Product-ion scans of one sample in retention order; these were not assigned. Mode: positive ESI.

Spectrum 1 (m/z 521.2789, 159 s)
tall (> 20 %)	201.1246,217.1179,229.1188,245.1131
medium (5–20 %)	84.0804,129.1024,133.0609,199.1079,202.1268,218.1222,230.1202,244.0937,244.1290,314.1703,358.1616,372.1767,443.2128,490.2882

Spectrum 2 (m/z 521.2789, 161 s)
tall (> 20 %)	217.1172,229.1180,245.1131
medium (5–20 %)	129.1018,133.0615,199.1105,201.1254,218.1228,230.1192,244.0926,244.1287,314.1715,443.2124
short (≤ 5 %)	102.0533,197.1275,215.1338,231.0975,358.1571

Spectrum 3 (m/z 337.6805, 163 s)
tall (> 20 %)	130.0495,136.0748,143.1179,147.0763,227.1039,233.1301,244.1294
medium (5–20 %)	84.0434,171.1152,234.1315,245.1273,261.1227
short (≤ 5 %)	101.0708,102.0536,120.0805,129.1019,144.1206,197.1291

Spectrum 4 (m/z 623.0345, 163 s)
tall (> 20 %)	455.9909,477.9889,540.0063,558.0145,623.0323
medium (5–20 %)	289.9424,331.9544,351.9593,393.9697,413.9755,415.9725,475.9934,541.0131
short (≤ 5 %)	269.9369,291.9356,333.9476,353.9515,457.9812

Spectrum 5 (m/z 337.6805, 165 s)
tall (> 20 %)	130.0501,136.0757,143.1183,147.0768,227.1024,233.1287,244.1289
medium (5–20 %)	144.1210,148.0806,171.1130,234.1325,245.1325,261.1237
short (≤ 5 %)	84.0449,101.0705,197.1269,228.1052,268.1649

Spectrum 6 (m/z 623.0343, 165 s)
tall (> 20 %)	477.9883,540.0051,558.0178,623.0311
medium (5–20 %)	331.9520,351.9615,353.9547,393.9710,413.9765,415.9719,455.9869,457.9800,475.9918,541.0088
short (≤ 5 %)	244.1260,341.1812,478.9871,559.0151

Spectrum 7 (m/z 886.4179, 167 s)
tall (> 20 %)	263.1387,264.1429,670.3383,671.3482,886.4161
medium (5–20 %)	116.0704,324.1534,437.2321,522.2217,540.2354,551.2881,635.2969,653.3200,654.3215,672.3424,767.3587,850.3884,869.3808

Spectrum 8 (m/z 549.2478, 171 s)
tall (> 20 %)	211.1435,229.1544,244.1290
medium (5–20 %)	147.0753,183.1478,215.1381,261.1216,310.2136,343.1998,369.1404,463.2571
short (≤ 5 %)	213.0848,230.1566,241.0798,244.0929,258.1057,475.2515,493.2636

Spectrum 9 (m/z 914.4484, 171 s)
tall (> 20 %)	698.3361,699.3345,914.4432
medium (5–20 %)	217.1239,230.1126,245.1215,314.1731,330.2148,341.1853,355.1606,550.2442,553.3431,585.2483,662.3163,670.3499,680.3120,700.3378,795.3839

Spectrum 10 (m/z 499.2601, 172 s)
tall (> 20 %)	217.1183,314.1693,346.1517,363.1795,474.2081,475.2104
medium (5–20 %)	110.0730,116.0701,191.0789,195.1118,199.1102,266.1229,296.1617,315.1758,347.1537,364.1822,446.2144
short (≤ 5 %)	476.2605

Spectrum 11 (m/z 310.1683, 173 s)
tall (> 20 %)	130.0866,147.1133,217.1331,226.1547,244.1653
medium (5–20 %)	84.0810,104.0527,120.0804,129.1021,218.1354,245.1287,245.1680,300.1711
short (≤ 5 %)	148.1154,209.1289,246.1321,301.1724

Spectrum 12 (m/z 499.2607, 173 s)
tall (> 20 %)	217.1177,314.1706,315.1735,346.1509,363.1782,474.2096,475.2121
medium (5–20 %)	86.0963,110.0711,195.1130,199.1072,218.1208,266.1248,296.1611,316.1739,328.6848,446.2116,447.2210

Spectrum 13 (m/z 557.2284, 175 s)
tall (> 20 %)	173.1288,201.1242,245.1139
medium (5–20 %)	102.0548,129.0998,136.0753,174.1326,203.1023,219.0855,229.1166,230.1171,244.1297,246.1133,247.0729,283.1429,302.0788,357.2197
short (≤ 5 %)	248.0687

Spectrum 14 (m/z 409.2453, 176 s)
tall (> 20 %)	139.1231,153.1028,167.1186
medium (5–20 %)	83.0608,110.0708,112.1126,140.1233,154.1055,169.1311,180.1024,181.1005,195.1121,197.1278,215.1396,216.1222
short (≤ 5 %)	98.0967,183.1455,311.1954

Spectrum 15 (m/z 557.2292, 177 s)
tall (> 20 %)	245.1124
medium (5–20 %)	136.0752,173.1283,203.0995,211.1443,217.1166,230.1141,244.1282,246.1167,283.1432,408.1713
short (≤ 5 %)	147.0717,167.1128,183.1497,201.1152,214.1247,247.1184,555.3099

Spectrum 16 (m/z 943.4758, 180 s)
tall (> 20 %)	284.1255,397.2087,610.3153,709.3876,730.3641,731.3683,943.4742
medium (5–20 %)	214.1174,230.1153,326.2090,398.2095,496.2784,497.2599,611.3251,625.3187,710.3886,732.3628,838.4336

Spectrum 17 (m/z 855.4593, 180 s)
tall (> 20 %)	230.1127,284.1256,397.2103,610.3176,625.3145,642.3455,643.3515,644.0098,709.3850,855.4567
medium (5–20 %)	244.1276,314.1673,369.2079,398.2101,496.2807,597.3234,645.0173,838.4169

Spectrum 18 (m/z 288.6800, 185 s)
tall (> 20 %)	110.0709,116.0709,178.1337,223.1557,251.1507
medium (5–20 %)	95.0598,111.0757,170.0636,179.1366,198.0578,224.1519
short (≤ 5 %)	127.0867,132.0146,155.0954,174.0657,181.1086,206.1307,228.0976

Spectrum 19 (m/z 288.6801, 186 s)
tall (> 20 %)	110.0718,116.0705,178.1347,223.1548
medium (5–20 %)	115.0847,138.0665,179.1374,181.1083,206.1304,224.1606,251.1524
short (≤ 5 %)	83.0609,123.0540,137.0162,166.0620,183.1507,192.1024,234.1237

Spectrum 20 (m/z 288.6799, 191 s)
tall (> 20 %)	110.0712,116.0701,178.1330,223.1544
medium (5–20 %)	179.1373,251.1490
short (≤ 5 %)	111.0756,138.0676,206.1297,224.1564

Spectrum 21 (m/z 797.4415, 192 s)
tall (> 20 %)	197.1278,229.1536,230.1124,244.1288,254.1496,302.1745,308.1581,326.1675,345.1379,359.1898,367.2375,393.2463,439.2558,472.2737,478.2625,496.2794,797.4417
medium (5–20 %)	268.1672

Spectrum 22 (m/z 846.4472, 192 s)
tall (> 20 %)	230.1133,464.2420,533.2926,563.3076
medium (5–20 %)	212.1015,231.1132,329.1830,351.1541,387.1737,434.2253,500.2514,527.2869,534.3021,545.3025,564.3085,599.3306,617.3304,846.4358

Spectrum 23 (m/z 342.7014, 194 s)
tall (> 20 %)	86.0970,213.0861,215.1386,243.1329
medium (5–20 %)	133.0595,183.1478,185.1642,197.1293,214.0917,216.1413,229.1536,230.1122,244.1364
short (≤ 5 %)	102.0555,213.1564,245.1388

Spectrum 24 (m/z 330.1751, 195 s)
tall (> 20 %)	120.0798,141.1046,143.1171,148.0624,169.0971,171.1128,217.1335,218.1340,227.1005,245.1135
medium (5–20 %)	130.0499,195.1179,197.1290,225.0980,245.1634,246.1188,273.1581,316.1661

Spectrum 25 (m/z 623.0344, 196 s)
tall (> 20 %)	477.9881,540.0061,558.0168,623.0310
medium (5–20 %)	244.1282,289.9424,331.9521,333.9519,393.9725,413.9769,415.9721,455.9889,475.9921,541.0062
short (≤ 5 %)	290.9269,353.9550,457.9884,559.0222

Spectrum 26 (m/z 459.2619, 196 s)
tall (> 20 %)	110.0688,229.1539,263.1383,360.1945
medium (5–20 %)	86.0948,104.0542,115.0904,120.0810,126.0557,169.1308,183.1444,195.1161,197.0905,197.1269,203.1194,214.0875,223.1542,264.1400

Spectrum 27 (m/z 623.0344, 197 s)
tall (> 20 %)	477.9881,540.0065,558.0140,623.0320
medium (5–20 %)	229.1550,289.9441,331.9553,393.9689,413.9766,415.9716,455.9870,457.9847,475.9934,541.0096
short (≤ 5 %)	212.1039,333.9498,351.9615,353.9550

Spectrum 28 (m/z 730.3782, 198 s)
tall (> 20 %)	217.1350,230.1130,245.1163,284.1242,397.2068,486.2698,514.2856
medium (5–20 %)	155.0808,229.1522,244.1277,246.1197,316.1522,339.2023,358.2098,369.2220,489.2373,560.2690,730.3828

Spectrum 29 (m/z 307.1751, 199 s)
tall (> 20 %)	100.0218,146.0266
medium (5–20 %)	89.0579,105.0020,133.0870,147.0240,148.0232,149.0299,223.1593,247.1539,251.1547,261.0956
short (≤ 5 %)	86.9910,119.0591,127.0990,155.1170,157.1278,164.0748

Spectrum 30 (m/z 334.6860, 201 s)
tall (> 20 %)	156.1047,167.0829,184.1087,201.1229,212.1032,229.1534
medium (5–20 %)	86.0982,125.0694,141.1034,183.1472,195.0759,202.1267,213.1072,230.1587,239.1390,263.1378,264.1345,309.1476

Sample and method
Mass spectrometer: maXis
Sample: time: 24 h; setting: bioreactor; treatment: Cholic acid
Dataset: Bile Acid Bioreactor Samples
